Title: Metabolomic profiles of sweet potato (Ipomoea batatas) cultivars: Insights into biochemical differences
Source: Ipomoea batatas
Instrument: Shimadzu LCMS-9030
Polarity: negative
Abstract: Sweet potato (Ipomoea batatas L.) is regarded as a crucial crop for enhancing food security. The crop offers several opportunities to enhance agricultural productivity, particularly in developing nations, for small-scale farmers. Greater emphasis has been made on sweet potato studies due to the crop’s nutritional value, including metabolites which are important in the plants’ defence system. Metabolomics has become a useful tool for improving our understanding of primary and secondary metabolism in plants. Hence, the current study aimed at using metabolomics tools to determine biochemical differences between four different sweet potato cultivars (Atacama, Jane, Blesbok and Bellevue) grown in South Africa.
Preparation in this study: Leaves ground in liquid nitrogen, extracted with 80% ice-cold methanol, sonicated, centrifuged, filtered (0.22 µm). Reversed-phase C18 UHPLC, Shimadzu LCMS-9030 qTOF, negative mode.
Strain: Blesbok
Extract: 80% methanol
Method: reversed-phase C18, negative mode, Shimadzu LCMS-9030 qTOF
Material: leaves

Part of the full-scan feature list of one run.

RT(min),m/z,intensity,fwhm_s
3.75,531.2393,1.5e3,2
3.75,709.1439,1.3e3,5
3.75,349.1871,1.3e3,3
3.75,667.1511,1.3e3,5
3.75,530.1242,1.3e3,3
3.75,283.0860,1.3e3,4
3.75,317.0703,1.2e3,2
3.75,529.0998,1.2e3,7
3.75,545.1309,1.2e3,3
3.75,425.1126,3.1e3,3
3.75,663.1445,3.1e3,2
3.75,823.1967,3.0e3,5
3.75,439.1243,2.6e3,3
3.75,605.1440,2.2e3,5
3.75,383.1380,2.2e3,3
3.75,457.1357,2.0e3,5
3.75,437.2033,1.9e3,3
3.75,665.1672,1.9e3,1
3.75,563.2368,1.8e3,5
3.75,297.0982,1.7e3,3
3.75,449.2040,1.6e3,3
3.75,725.1755,1.3e3,4
3.75,689.1337,1.3e3,5
3.75,820.3259,1.3e3,2
3.75,435.0924,1.2e3,2
3.75,675.1399,1.1e3,2
3.75,773.6857,9.7e2,3
3.75,647.1624,9.6e2,2
3.75,827.1557,9.3e2,1
3.75,393.0388,2.2e3,2
3.75,597.1308,2.2e3,2
3.75,613.1249,1.4e3,1
3.75,507.1511,1.4e3,2
3.75,664.1392,1.3e3,4
3.75,583.1498,1.1e3,2
3.76,403.0684,2.3e3,2
3.76,609.1461,1.2e3,2
3.76,883.1975,1.1e3,13
3.76,473.1108,1.0e3,2
3.76,663.1749,2.7e3,2
3.76,808.2116,2.1e3,2
3.76,833.1985,1.5e3,2
3.76,881.1812,1.2e3,3
3.76,629.0615,1.1e3,3
3.76,986.2155,1.1e3,3
3.76,857.2175,2.3e3,2
3.76,573.0566,2.2e3,4
3.76,357.1195,9.5e2,6
3.77,763.2083,2.5e3,2
3.77,941.2415,1.4e3,2
3.77,987.2794,9.6e2,2
3.77,955.2397,2.4e3,4
3.77,985.2095,1.9e3,3
3.77,439.1088,1.5e3,2
3.77,799.2150,1.2e3,5
3.77,873.1910,3.4e3,4
3.77,517.2337,3.0e3,15
3.77,516.2105,2.5e3,9
3.77,517.5945,1.8e3,11
3.77,903.2543,9.3e2,1
3.78,516.7172,3.2e3,10
3.78,516.5561,2.6e3,11
3.78,517.6447,1.8e3,9
3.78,883.2301,1.1e3,3
3.78,518.6470,1.1e3,10
3.78,518.2476,1.1e3,11
3.78,516.0783,2.7e3,9
3.78,519.1282,2.2e3,12
3.78,517.7597,1.6e3,10
3.78,901.2432,1.5e3,15
3.78,517.6217,1.3e3,10
3.78,738.1684,9.4e2,3
3.79,515.9951,3.2e3,3
3.79,516.6920,3.2e3,10
3.79,515.5335,3.1e3,8
3.79,257.0563,2.1e3,10
3.79,516.4451,1.7e3,3
3.79,517.7850,1.1e3,4
3.79,518.5753,9.4e2,9
3.79,515.8850,3.5e3,10
3.79,516.6642,3.5e3,11
3.79,516.7442,3.5e3,9
3.79,515.8347,3.2e3,10
3.79,824.2409,2.7e3,6
3.79,516.9039,1.6e3,11
3.79,514.9160,1.0e3,2
3.79,517.8092,9.8e2,10
3.79,518.7025,9.3e2,11
3.79,515.5150,2.8e3,10
3.79,335.0778,1.6e3,6
3.80,515.9660,3.5e3,10
3.80,516.5292,3.1e3,10
3.80,516.7741,2.9e3,11
3.80,516.3137,2.8e3,11
3.80,516.3665,2.6e3,9
3.80,516.3434,2.2e3,9
3.80,517.0548,1.8e3,11
3.80,516.9302,1.1e3,5
3.80,518.6065,9.4e2,3
3.80,515.7833,3.4e3,10
3.80,516.9862,1.5e3,10
3.80,517.2049,2.0e3,10
3.80,615.0966,1.3e3,9
3.80,600.1467,9.5e2,4
3.80,865.2624,9.3e2,4
3.81,516.5874,3.4e3,11
3.81,516.4733,3.3e3,11
3.81,516.3956,2.9e3,10
3.81,516.8409,2.3e3,11
3.81,897.2797,1.8e3,1
3.81,981.2722,1.6e3,4
3.81,516.9568,1.3e3,11
3.82,135.0447,2.2e3,10
3.82,517.5161,1.4e3,5
3.82,517.7309,2.1e3,5
3.83,516.6141,3.0e3,7
3.83,516.8053,2.7e3,11
3.83,179.0349,1.9e3,9
3.83,599.1451,1.9e3,6
3.83,747.2194,1.8e3,4
3.83,514.9918,2.8e3,2
3.83,927.2617,2.3e3,7
3.83,898.2960,1.9e3,2
3.83,849.2622,1.0e3,4
3.84,628.0529,2.7e3,6
3.84,515.9954,2.7e3,4
3.84,898.2558,1.1e3,3
3.84,289.0752,2.7e3,6
3.84,302.0385,1.3e3,3
3.84,494.1035,9.6e2,5
3.84,517.3417,9.3e2,7
3.85,899.2676,1.6e3,2
3.85,518.0748,1.2e3,2
3.85,585.1659,3.6e3,4
3.85,411.1333,2.7e3,8
3.85,353.1958,1.9e3,4
3.85,967.2927,1.5e3,5
3.85,518.6136,1.3e3,4
3.85,512.1044,9.6e2,3
3.85,969.2248,9.5e2,3
3.85,493.0998,3.7e3,5
3.85,453.0981,2.8e3,5
3.85,499.1454,1.5e3,4
3.85,956.2414,9.0e2,4
3.86,985.2916,1.6e3,5
3.86,395.1500,9.3e2,5
3.86,415.1287,2.0e3,4
3.86,468.1631,1.8e3,4
3.86,515.3699,1.2e3,3
3.86,543.0460,1.1e3,7
3.86,614.0971,3.4e3,11
3.86,919.1040,1.7e3,5
3.86,931.2610,9.6e2,4
3.87,517.2669,2.5e3,12
3.87,455.1565,1.2e3,10
3.87,609.1473,3.1e3,6
3.87,434.2124,1.1e3,7
3.87,957.2560,9.9e2,2
3.87,516.0172,3.5e3,2
3.87,516.8744,1.8e3,11
3.87,999.2096,1.7e3,4
3.87,492.1242,1.6e3,6
3.87,519.2490,1.4e3,2
3.87,969.2711,1.1e3,4
3.87,511.1491,9.5e2,2
3.88,517.7023,2.1e3,10
3.88,519.1951,1.7e3,4
3.88,598.1051,1.2e3,11
3.88,927.1854,3.2e3,4
3.88,221.0853,1.1e3,10
3.89,515.4865,3.6e3,11
3.89,515.9426,3.2e3,5
3.89,899.2301,2.1e3,5
3.89,518.6081,1.1e3,3
3.89,353.9913,1.0e3,2
3.89,513.0224,9.1e2,3
3.89,517.0912,2.4e3,11
3.89,513.1626,2.1e3,8
3.89,469.1700,1.6e3,9
3.89,517.5570,1.5e3,5
3.89,610.1501,1.2e3,4
3.89,985.2793,1.2e3,3
3.90,517.2969,1.5e3,10
3.90,516.0275,1.4e3,1
3.90,514.9675,1.2e3,2
3.90,553.0871,1.1e3,9
3.90,601.1210,1.9e3,5
3.90,511.0902,1.6e3,12
3.90,512.0959,1.3e3,7
3.90,173.0455,1.1e3,5
3.90,469.1367,1.1e3,5
3.90,989.2396,2.3e3,4
3.90,769.2031,1.3e3,5
3.91,549.0895,3.2e3,5
3.91,515.0181,3.1e3,2
3.91,551.0972,1.9e3,9
3.91,635.1430,1.3e3,4
3.91,900.2363,9.6e2,3
3.91,597.1014,3.5e3,11
3.91,515.8609,3.1e3,10
3.91,339.1092,2.2e3,4
3.91,993.2342,1.3e3,6
3.92,515.6826,3.2e3,1
3.92,495.1914,1.9e3,14
3.92,539.0943,1.8e3,5
3.92,474.1132,1.5e3,4
3.92,627.1103,1.4e3,14
3.92,855.1912,1.1e3,10
3.92,821.1082,9.6e2,3
3.92,953.2201,2.2e3,4
3.92,347.0775,1.2e3,4
3.92,611.1186,1.1e3,7
3.92,885.2472,1.1e3,3
3.92,604.1633,1.1e3,9
3.92,865.1839,9.8e2,8
3.92,509.2266,9.4e2,1
3.92,725.1728,1.3e3,8
3.92,550.0935,1.2e3,5
3.92,514.6147,1.2e3,14
3.92,307.1070,1.1e3,6
3.92,596.1367,9.8e2,5
3.93,945.2731,1.8e3,5
3.93,304.9802,2.8e3,4
3.93,805.1666,1.5e3,3
3.93,515.4599,1.4e3,2
3.94,541.1928,2.6e3,7
3.94,887.2433,2.0e3,5
3.94,863.1703,1.9e3,5
3.94,635.1496,1.6e3,2
3.94,357.1558,1.2e3,5
3.94,345.1557,9.4e2,4
3.94,437.0923,2.0e3,5
3.94,509.2188,1.5e3,5
3.94,797.1958,1.5e3,5
3.94,717.1473,1.2e3,8
3.94,857.1977,1.2e3,7
3.94,487.1254,1.9e3,6
3.94,779.1885,1.4e3,6
3.94,285.0402,1.4e3,4
3.94,417.1768,1.3e3,5
3.94,687.1153,1.0e3,8
3.94,739.2327,9.6e2,3
3.95,542.1313,3.5e3,5
3.95,463.2181,2.0e3,1
3.95,649.1573,1.6e3,7
3.95,829.0951,1.4e3,3
3.95,467.1129,3.3e3,4
3.95,514.1120,3.1e3,14
3.95,709.2749,1.2e3,6
3.95,903.1085,1.1e3,4
3.95,692.1715,2.8e3,5
3.95,465.1448,1.7e3,5
3.95,515.5002,1.6e3,3
3.95,337.1509,1.1e3,4
3.95,715.2272,1.1e3,7
3.95,525.1070,1.0e3,7
3.95,563.1786,1.0e3,7
3.95,367.1044,9.2e2,11
3.96,161.0241,2.9e3,5
3.96,515.2828,2.6e3,3
3.96,723.1598,2.4e3,8
3.96,527.2141,1.3e3,6
3.96,983.2394,1.3e3,5
3.96,539.2337,1.2e3,5
3.96,626.1246,1.2e3,3
3.96,647.1729,1.1e3,4
3.96,593.1512,9.6e2,3
3.96,723.1818,2.1e3,2
3.96,957.2754,2.1e3,5
3.96,500.1294,1.6e3,8
3.96,839.2054,1.6e3,6
3.96,529.1000,1.5e3,11
3.96,871.2240,1.3e3,7
3.96,473.2044,1.2e3,8
3.97,693.2789,2.9e3,6
3.97,461.1099,2.8e3,5
3.97,306.1050,1.6e3,2
3.97,823.2181,3.6e3,5
3.97,133.0291,2.5e3,6
3.97,387.1103,2.1e3,4
3.97,515.7844,1.8e3,2
3.97,263.0598,1.1e3,5
3.97,635.1982,1.1e3,4
3.97,727.2197,9.6e2,5
3.97,475.2194,3.0e3,8
3.97,625.1224,2.6e3,5
3.97,646.1732,1.7e3,5
3.97,443.1444,1.5e3,5
3.97,507.1527,1.2e3,6
3.97,423.1313,9.2e2,4
3.97,193.3447,9.2e2,4
3.98,539.1006,1.7e3,5
3.98,477.2343,1.4e3,10
3.98,515.3835,1.3e3,2
3.98,561.2002,1.1e3,5
3.98,373.1491,1.1e3,4
3.98,560.1493,1.0e3,6
3.98,449.1478,1.0e3,10
3.98,515.8001,1.0e3,2
3.98,546.1365,9.5e2,2
3.98,847.2528,9.2e2,4
3.98,407.1927,2.6e3,5
3.98,385.1052,1.9e3,5
3.98,515.8544,1.7e3,2
3.98,498.1407,1.7e3,6
3.98,669.1850,1.6e3,5
3.98,134.0362,1.3e3,5
3.98,134.0024,9.8e2,3
3.98,693.1022,2.6e3,5
3.98,509.1681,2.5e3,5
3.98,415.1545,1.5e3,7
3.98,306.1002,1.4e3,4
3.98,515.0782,1.3e3,2
3.99,559.1474,3.1e3,5
3.99,911.1375,2.3e3,4
3.99,573.1659,2.0e3,8
3.99,824.2195,1.5e3,5
3.99,533.0951,1.5e3,5
3.99,695.2869,1.4e3,9
3.99,497.1108,1.4e3,6
3.99,629.1918,1.2e3,8
3.99,525.1628,1.2e3,5
3.99,771.1802,1.1e3,6
3.99,519.1540,9.6e2,4
3.99,476.2231,9.6e2,10
3.99,821.1954,9.4e2,4
3.99,479.1965,2.1e3,5
3.99,515.5073,1.5e3,3
3.99,516.3315,1.3e3,1
3.99,739.1351,1.2e3,7
3.99,527.0502,1.1e3,5
4.00,515.7732,3.5e3,2
4.00,672.2055,1.6e3,4
4.00,861.2375,9.8e2,4
4.00,489.1048,3.3e3,5
4.00,513.1048,3.2e3,19
4.00,743.2778,1.5e3,5
4.00,681.1825,1.4e3,4
4.00,591.1724,1.0e3,6
4.00,516.0828,2.2e3,1
4.00,515.9289,2.0e3,2
4.00,869.2249,1.9e3,3
4.00,579.1370,1.8e3,5
4.00,674.1246,1.6e3,6
4.00,723.1816,1.1e3,2
4.00,478.1081,1.0e3,8
4.01,353.0101,2.2e3,3
4.01,612.1818,1.8e3,7
4.01,708.1674,1.7e3,10
4.01,739.2278,1.6e3,7
4.01,515.9014,1.2e3,4
4.01,516.0610,1.2e3,4
4.01,691.1297,1.2e3,6
4.01,635.2736,1.2e3,4
4.01,493.1757,1.1e3,4
4.01,511.1743,9.7e2,3
4.01,689.1292,9.6e2,10
4.01,515.3647,9.3e2,4
4.01,430.1811,9.2e2,2
4.01,678.2836,9.1e2,1
4.01,349.1507,2.3e3,4
4.01,711.1906,1.5e3,5
4.01,851.1632,1.4e3,8
4.01,498.3378,1.0e3,5
4.01,267.0722,9.6e2,5
4.01,515.6184,2.6e3,6
4.01,679.2622,2.5e3,7
4.01,701.1315,2.1e3,5
4.01,303.0911,2.0e3,11
4.01,193.1478,1.5e3,4
4.01,999.2814,1.0e3,5
4.01,432.1835,9.4e2,2
4.02,616.1625,1.6e3,5
4.02,515.6667,1.3e3,3
4.02,515.4332,1.0e3,2
4.02,571.1814,9.3e2,8
4.02,497.3358,3.1e3,4
4.02,345.1093,2.8e3,5
4.02,393.1771,1.2e3,5
4.02,527.1780,9.7e2,5
4.02,655.2051,9.1e2,4
4.03,549.1655,3.3e3,7
4.03,538.1058,2.8e3,13
4.03,377.1821,2.5e3,14
4.03,515.8009,1.4e3,1
4.03,755.2216,1.2e3,5
4.03,613.1869,9.6e2,6
4.03,699.1363,9.2e2,5
4.03,431.1363,3.2e3,5
4.03,787.1575,2.5e3,5
4.03,553.2288,2.0e3,7
4.03,309.1018,1.7e3,5
4.03,453.1423,1.3e3,7
4.03,516.0326,1.2e3,1
4.03,515.5200,9.5e2,2
4.03,597.3886,2.2e3,4
4.03,841.2588,1.8e3,4
4.03,552.2159,1.6e3,5
4.03,515.3498,1.3e3,2
4.03,508.2915,1.3e3,5
